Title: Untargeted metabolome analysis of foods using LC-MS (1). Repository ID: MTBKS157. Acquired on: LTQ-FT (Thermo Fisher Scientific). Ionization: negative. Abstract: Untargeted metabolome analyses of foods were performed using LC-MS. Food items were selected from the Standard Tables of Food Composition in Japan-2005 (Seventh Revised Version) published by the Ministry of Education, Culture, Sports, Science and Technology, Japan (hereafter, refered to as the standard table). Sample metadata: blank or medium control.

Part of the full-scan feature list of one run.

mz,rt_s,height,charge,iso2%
552.453,4300,8.8e2,-,-
359.205,4300,6.7e2,-,-
394.619,4300,5.9e2,-,-
424.979,4304,1.1e3,-,-
1104.894,4304,7.9e2,-,-
424.973,4304,7.1e2,-,-
552.445,4307,1.4e3,-,-
424.963,4307,1.4e3,-,-
460.376,4307,1.0e3,-,-
368.301,4307,5.9e2,-,-
394.610,4310,1.0e3,-,-
371.223,4313,1.9e3,-,-
519.583,4313,6.6e2,2,-
357.244,4317,2.0e3,-,-
920.670,4320,1.1e3,-,-
690.495,4320,8.0e2,-,-
613.778,4320,7.3e2,-,-
311.220,4320,5.4e2,-,-
406.899,4320,5.2e2,-,-
789.152,4323,1.8e3,-,-
394.585,4323,1.4e3,-,-
424.934,4323,1.3e3,-,-
389.233,4326,1.6e3,-,-
470.238,4326,7.2e2,-,-
357.244,4330,1.9e3,-,-
789.171,4330,1.8e3,-,-
552.424,4330,1.6e3,-,-
424.948,4330,1.3e3,-,-
443.219,4330,1.1e3,-,-
475.209,4330,6.5e2,-,-
457.199,4330,6.0e2,-,-
690.521,4333,1.3e3,-,-
1366.943,4333,7.5e2,-,-
1104.823,4336,8.8e2,-,-
355.228,4336,7.3e2,-,-
285.205,4336,5.3e2,-,-
403.212,4339,7.9e2,-,-
453.266,4339,5.6e2,-,-
326.185,4339,5.4e2,-,-
1381.005,4342,1.3e3,-,-
550.135,4342,1.3e3,-,-
784.436,4342,5.9e2,-,-
613.832,4346,2.1e3,-,-
424.967,4346,1.2e3,-,-
490.125,4346,8.3e2,-,-
335.202,4346,7.5e2,-,-
552.451,4349,1.5e3,-,-
394.610,4349,1.2e3,-,-
460.359,4349,8.2e2,-,-
407.261,4349,5.2e2,-,-
285.187,4352,6.2e2,-,-
359.259,4355,8.6e2,-,-
409.240,4355,6.7e2,-,-
357.244,4358,1.9e3,1,-
339.233,4358,9.6e2,-,-
502.229,4358,8.6e2,-,-
304.201,4358,5.9e2,-,-
353.212,4362,1.9e3,1,-
201.148,4362,7.9e2,-,-
789.189,4365,1.9e3,-,-
920.714,4365,9.2e2,-,-
407.244,4365,5.6e2,-,-
421.259,4368,1.9e3,-,-
271.226,4368,5.9e2,-,-
303.216,4368,5.9e2,-,-
424.935,4371,1.2e3,-,-
385.202,4371,8.2e2,-,-
313.236,4371,7.1e2,-,-
331.980,4373,1.3e3,-,-
443.219,4373,1.0e3,-,-
448.258,4376,1.9e3,-,-
846.113,4376,1.6e3,-,-
339.197,4376,1.4e3,-,-
222.067,4378,1.6e3,-,-
1282.944,4378,9.5e2,-,-
251.057,4381,2.0e3,-,-
503.132,4381,1.9e3,-,-
311.166,4381,1.9e3,-,-
251.052,4381,1.3e3,-,-
250.487,4383,2.1e3,-,-
251.081,4383,2.1e3,-,-
251.081,4383,1.8e3,-,-
251.050,4383,1.6e3,-,-
251.084,4383,1.3e3,-,-
251.054,4383,1.3e3,-,-
251.086,4383,1.3e3,-,-
251.083,4385,1.9e3,-,-
854.103,4385,1.8e3,-,-
251.089,4385,1.7e3,-,-
706.221,4385,1.6e3,-,-
251.041,4385,1.3e3,-,-
303.215,4385,1.3e3,-,-
394.576,4387,1.6e3,-,-
251.059,4389,1.8e3,-,-
562.986,4389,1.8e3,-,-
394.584,4389,1.8e3,-,-
251.096,4389,1.1e3,-,-
251.045,4389,1.1e3,-,-
325.181,4394,2.0e3,-,-
708.217,4401,1.8e3,-,-
345.225,4401,1.3e3,-,-
1140.416,4404,1.7e3,-,-
376.940,4404,1.2e3,-,-
932.343,4404,1.1e3,-,-
394.972,4404,9.5e2,-,-
922.316,4406,1.2e3,-,-
706.220,4409,2.0e3,-,-
421.258,4409,1.5e3,-,-
453.248,4409,6.9e2,-,-
552.456,4414,1.6e3,-,-
409.240,4414,5.4e2,-,-
417.228,4414,5.3e2,-,-
304.201,4420,6.7e2,-,-
435.238,4423,1.0e3,-,-
1110.561,4423,7.7e2,-,-
424.936,4429,1.5e3,-,-
394.584,4429,1.2e3,-,-
403.249,4429,1.2e3,-,-
502.196,4429,1.1e3,-,-
460.343,4429,9.8e2,-,-
403.212,4429,7.2e2,-,-
368.278,4429,5.6e2,-,-
339.233,4432,1.1e3,-,-
285.205,4432,7.9e2,-,-
339.197,4435,1.1e3,-,-
1366.944,4435,8.0e2,-,-
409.241,4435,6.9e2,-,-
789.161,4438,1.8e3,-,-
920.681,4438,1.2e3,-,-
1104.806,4438,1.0e3,-,-
492.121,4438,6.6e2,-,-
343.228,4438,6.4e2,-,-
325.182,4441,1.8e3,-,-
424.945,4441,1.2e3,-,-
490.124,4441,7.7e2,-,-
519.958,4441,5.4e2,-,-
287.184,4441,5.3e2,-,-
520.084,4444,5.9e2,-,-
470.238,4447,6.8e2,-,-
253.077,4447,6.1e2,-,-
789.177,4450,2.0e3,-,-
311.166,4450,2.0e3,-,-
368.291,4450,6.9e2,-,-
385.202,4450,6.7e2,-,-
552.434,4453,1.8e3,-,-
460.363,4453,1.1e3,-,-
920.699,4453,1.1e3,-,-
502.212,4453,1.0e3,-,-
1104.828,4453,9.2e2,-,-
297.151,4453,5.8e2,-,-
391.230,4453,5.4e2,-,-
355.228,4456,7.3e2,-,-
394.576,4456,7.0e2,-,-
394.571,4456,6.2e2,-,-
424.925,4456,6.1e2,-,-
299.257,4456,5.8e2,-,-
789.140,4460,1.4e3,-,-
345.226,4460,1.1e3,-,-
303.215,4463,9.8e2,-,-
417.228,4463,5.7e2,-,-
299.202,4466,5.8e2,-,-
424.940,4469,1.5e3,-,-
460.349,4469,1.0e3,-,-
285.205,4469,7.9e2,-,-
309.168,4469,6.5e2,-,-
552.425,4472,1.6e3,-,-
339.197,4472,1.2e3,-,-
1110.597,4472,6.6e2,-,-
502.216,4475,7.0e2,-,-
789.198,4478,2.1e3,-,-
552.446,4478,1.9e3,-,-
424.960,4478,1.6e3,-,-
330.977,4478,1.4e3,-,-
394.606,4478,1.4e3,-,-
502.225,4478,1.0e3,-,-
428.060,4478,6.0e2,-,-
519.959,4478,5.2e2,-,-
424.951,4482,1.1e3,-,-
1343.864,4482,1.0e3,-,-
394.599,4482,9.4e2,-,-
784.434,4482,7.4e2,-,-
389.233,4488,1.9e3,-,-
394.586,4488,1.1e3,-,-
920.682,4488,9.6e2,-,-
502.197,4488,8.0e2,-,-
357.244,4491,2.1e3,-,-
285.187,4491,2.0e3,-,-
1104.805,4491,9.1e2,-,-
299.257,4491,5.5e2,-,-
331.246,4491,5.3e2,-,-
613.785,4494,2.1e3,-,-
789.143,4494,1.7e3,-,-
690.489,4494,1.2e3,-,-
313.236,4494,9.1e2,-,-
355.228,4494,6.9e2,-,-
361.275,4494,5.4e2,-,-
371.223,4497,2.0e3,-,-
552.403,4497,1.7e3,-,-
394.579,4497,1.3e3,-,-
424.930,4497,1.2e3,-,-
1104.781,4497,9.7e2,-,-
424.923,4497,7.7e2,-,-
439.215,4497,7.2e2,-,-
957.113,4497,5.3e2,-,-
335.202,4500,6.1e2,-,-
449.217,4500,5.2e2,-,-
368.274,4504,5.8e2,-,-
353.212,4507,2.1e3,-,-
789.161,4507,1.8e3,-,-
435.238,4507,1.2e3,-,-
341.213,4507,5.2e2,-,-
1348.901,4510,7.8e2,-,-
789.182,4513,1.4e3,-,-
690.536,4517,2.0e3,-,-
424.950,4517,1.2e3,-,-
502.215,4517,6.0e2,-,-
552.440,4520,1.4e3,-,-
424.939,4520,1.2e3,-,-
283.190,4520,5.6e2,-,-
613.823,4526,2.1e3,-,-
502.225,4526,7.6e2,-,-
552.431,4530,1.3e3,-,-
339.197,4530,1.3e3,-,-
394.594,4530,1.1e3,-,-
269.174,4530,6.0e2,-,-
690.492,4533,1.9e3,-,-
613.775,4533,1.9e3,-,-
371.223,4536,2.1e3,1,-
359.259,4536,1.0e3,-,-
920.690,4536,8.6e2,-,-
271.226,4536,8.3e2,-,-
343.265,4536,7.6e2,-,-
417.228,4536,6.4e2,-,-
424.926,4540,9.0e2,-,-
460.356,4540,8.0e2,-,-
460.335,4543,6.7e2,-,-
789.191,4546,1.6e3,-,-
789.178,4546,9.8e2,-,-
424.957,4549,9.5e2,-,-
482.422,4549,6.7e2,-,-
520.210,4549,6.5e2,-,-
357.208,4549,6.3e2,-,-
789.161,4552,1.9e3,-,-
502.198,4555,1.0e3,-,-
390.236,4555,5.6e2,-,-
431.180,4559,9.8e2,-,-
405.264,4559,9.6e2,-,-
502.210,4559,6.4e2,-,-
640.960,4562,8.3e2,-,-
327.215,4562,8.0e2,-,-
299.203,4562,6.3e2,-,-
403.212,4562,5.4e2,-,-
1110.610,4562,5.3e2,-,-
690.502,4565,2.1e3,-,-
613.782,4565,2.1e3,-,-
252.073,4565,1.6e3,-,-
552.409,4565,1.4e3,-,-
394.580,4565,1.2e3,-,-
359.259,4565,1.1e3,-,-
460.341,4565,9.0e2,-,-
343.265,4565,8.0e2,-,-
457.198,4565,6.6e2,-,-
297.151,4565,5.3e2,-,-
552.417,4572,1.7e3,-,-
424.939,4572,1.4e3,-,-
460.349,4572,9.9e2,-,-
341.249,4572,8.4e2,-,-
311.220,4572,8.3e2,-,-
411.230,4575,7.4e2,-,-
394.588,4578,1.5e3,-,-
450.221,4578,5.3e2,-,-
342.977,4581,2.0e3,-,-
426.978,4581,1.1e3,-,-
303.216,4581,9.2e2,-,-
358.247,4581,6.2e2,-,-
1065.973,4585,1.2e3,-,-
297.241,4585,6.2e2,-,-
389.270,4585,5.3e2,-,-
920.683,4588,1.1e3,-,-
355.228,4588,7.0e2,-,-
241.180,4588,5.5e2,-,-
552.131,4591,1.3e3,-,-
784.436,4591,1.0e3,-,-
490.125,4591,6.0e2,-,-
794.464,4594,5.3e2,-,-
502.207,4597,1.1e3,-,-
518.086,4597,7.3e2,-,-
1465.925,4597,5.2e2,-,-
394.595,4600,1.8e3,-,-
424.950,4600,1.5e3,-,-
1381.009,4600,1.5e3,-,-
460.363,4600,1.1e3,-,-
368.290,4600,7.4e2,-,-
963.525,4600,5.9e2,-,-
747.859,4600,5.3e2,-,-
394.585,4604,1.3e3,-,-
368.280,4604,6.3e2,-,-
552.433,4607,1.5e3,-,-
297.151,4607,6.6e2,-,-
343.228,4607,5.9e2,-,-
385.202,4607,5.8e2,-,-
690.486,4613,1.6e3,-,-
613.781,4613,1.6e3,-,-
613.768,4613,1.4e3,-,-
789.162,4616,1.5e3,-,-
375.254,4623,1.1e3,-,-
339.234,4626,1.7e3,-,-
394.581,4626,9.3e2,-,-
299.257,4626,8.6e2,-,-
502.190,4626,5.8e2,-,-
453.248,4626,5.3e2,-,-
341.231,4629,5.7e2,-,-
297.151,4629,5.4e2,-,-
403.249,4633,1.3e3,-,-
439.215,4633,9.5e2,-,-
461.230,4633,5.6e2,-,-
424.939,4636,1.2e3,-,-
920.671,4636,9.6e2,-,-
429.240,4636,8.3e2,-,-
239.127,4636,6.3e2,-,-
460.356,4639,1.1e3,-,-
1104.797,4639,8.9e2,-,-
339.233,4643,1.8e3,-,-
359.259,4643,1.4e3,1,-
613.832,4643,7.9e2,-,-
325.218,4643,7.3e2,-,-
552.417,4646,1.5e3,-,-
460.349,4646,9.6e2,-,-
502.197,4646,8.3e2,-,-
552.423,4649,1.6e3,-,-
443.219,4649,1.2e3,-,-
312.170,4649,5.6e2,-,-
1110.580,4652,5.5e2,-,-
359.259,4656,1.0e3,-,-
460.364,4656,6.7e2,-,-
552.436,4659,1.6e3,-,-
394.606,4659,1.2e3,-,-
285.205,4662,1.7e3,1,-
271.226,4662,1.2e3,-,-
347.241,4662,5.6e2,-,-
424.946,4665,1.3e3,-,-
271.190,4665,5.8e2,-,-
394.596,4668,1.5e3,-,-
1381.004,4668,1.3e3,-,-
460.360,4668,1.1e3,-,-
368.290,4668,7.2e2,-,-
318.216,4668,7.0e2,-,-
315.252,4668,6.2e2,-,-
638.039,4668,5.7e2,-,-
613.781,4672,1.7e3,-,-
690.501,4672,1.5e3,-,-
215.164,4672,1.4e3,-,-
552.403,4672,1.2e3,-,-
405.264,4672,1.1e3,-,-
1348.901,4672,1.1e3,-,-
341.249,4672,8.6e2,-,-
255.195,4675,6.7e2,-,-
422.262,4675,5.3e2,-,-
613.794,4678,1.5e3,-,-
327.215,4678,8.3e2,-,-
331.246,4678,7.7e2,-,-
340.237,4678,6.4e2,-,-
690.517,4681,1.8e3,-,-
393.264,4681,6.6e2,-,-
390.236,4681,6.6e2,-,-
313.236,4684,1.2e3,-,-
1282.941,4684,7.2e2,-,-
552.410,4684,6.8e2,-,-
372.226,4684,5.7e2,-,-
394.588,4687,1.5e3,-,-
804.492,4687,1.4e3,-,-
794.464,4690,1.3e3,-,-
518.087,4690,6.6e2,-,-
449.939,4690,5.7e2,-,-
552.438,4693,1.5e3,-,-
514.158,4693,5.5e2,-,-
394.606,4696,1.3e3,-,-
359.259,4696,1.2e3,-,-
358.247,4700,7.1e2,-,-
552.429,4703,1.9e3,-,-
368.292,4703,7.1e2,-,-
789.198,4709,1.8e3,-,-
552.445,4709,1.7e3,-,-
424.961,4709,1.2e3,-,-
920.726,4709,9.4e2,-,-
1381.022,4712,1.4e3,-,-
460.373,4712,9.7e2,-,-
516.229,4712,5.4e2,-,-
953.733,4712,5.2e2,-,-
786.431,4715,7.4e2,-,-
518.087,4715,6.6e2,-,-
424.949,4718,1.7e3,-,-
394.599,4718,1.6e3,-,-
920.704,4718,1.2e3,-,-
1104.834,4718,1.1e3,-,-
368.292,4718,7.7e2,-,-
482.421,4718,7.1e2,-,-
229.180,4718,5.6e2,-,-
560.163,4718,5.5e2,-,-
552.470,4721,1.5e3,-,-
